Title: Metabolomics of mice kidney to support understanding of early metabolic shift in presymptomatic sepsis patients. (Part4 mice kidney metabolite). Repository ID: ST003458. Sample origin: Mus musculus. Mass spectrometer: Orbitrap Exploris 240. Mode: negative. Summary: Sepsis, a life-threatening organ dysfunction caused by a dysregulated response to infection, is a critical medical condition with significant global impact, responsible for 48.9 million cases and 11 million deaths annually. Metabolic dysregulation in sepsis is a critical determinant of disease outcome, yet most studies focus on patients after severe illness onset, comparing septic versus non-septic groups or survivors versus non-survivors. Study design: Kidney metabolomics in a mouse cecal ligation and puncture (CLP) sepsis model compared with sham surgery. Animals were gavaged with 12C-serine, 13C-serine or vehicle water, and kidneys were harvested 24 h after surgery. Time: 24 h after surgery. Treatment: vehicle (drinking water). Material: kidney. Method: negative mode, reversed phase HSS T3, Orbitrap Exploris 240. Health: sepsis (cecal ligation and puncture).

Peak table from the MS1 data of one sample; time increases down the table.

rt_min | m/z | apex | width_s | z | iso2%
5.49 | 317.091 | 5.9e4 | 3 | - | -
5.50 | 340.128 | 3.5e5 | 3 | - | -
5.50 | 307.016 | 2.7e5 | 4 | - | -
5.50 | 418.145 | 2.0e5 | 3 | - | -
5.50 | 308.125 | 1.6e5 | 3 | - | -
5.50 | 321.001 | 1.3e5 | 3 | - | -
5.50 | 416.129 | 1.2e5 | 3 | - | -
5.50 | 296.987 | 1.2e5 | 4 | - | -
5.50 | 385.032 | 1.1e5 | 2 | - | -
5.50 | 376.011 | 1.1e5 | 3 | - | -
5.50 | 204.981 | 9.5e4 | 3 | - | -
5.50 | 304.152 | 8.8e4 | 3 | - | -
5.50 | 463.982 | 8.2e4 | 3 | - | -
5.50 | 309.013 | 7.9e4 | 3 | - | -
5.50 | 338.112 | 7.1e4 | 5 | - | -
5.50 | 334.960 | 5.9e4 | 7 | - | -
5.50 | 431.037 | 5.8e4 | 3 | - | -
5.51 | 352.101 | 4.0e5 | 3 | - | -
5.51 | 558.161 | 3.3e5 | 3 | - | -
5.51 | 272.125 | 3.2e5 | 3 | - | -
5.51 | 394.162 | 3.1e5 | 3 | - | -
5.51 | 299.992 | 2.8e5 | 4 | - | -
5.51 | 337.128 | 2.7e5 | 2 | - | -
5.51 | 324.133 | 2.3e5 | 3 | - | -
5.51 | 318.168 | 1.9e5 | 3 | - | -
5.51 | 512.156 | 1.8e5 | 3 | - | -
5.51 | 326.060 | 1.6e5 | 3 | - | -
5.51 | 360.177 | 1.5e5 | 3 | - | -
5.51 | 363.050 | 1.2e5 | 3 | - | -
5.51 | 330.167 | 1.2e5 | 3 | - | -
5.51 | 436.136 | 1.2e5 | 3 | - | -
5.51 | 402.149 | 1.1e5 | 3 | - | -
5.51 | 263.026 | 9.7e4 | 3 | - | -
5.51 | 305.989 | 9.3e4 | 3 | - | -
5.51 | 415.145 | 9.2e4 | 3 | - | -
5.51 | 400.256 | 8.9e4 | 5 | - | -
5.51 | 386.039 | 8.5e4 | 3 | - | -
5.51 | 480.145 | 8.2e4 | 3 | - | -
5.51 | 188.093 | 8.0e4 | 3 | - | -
5.51 | 298.984 | 7.7e4 | 3 | - | -
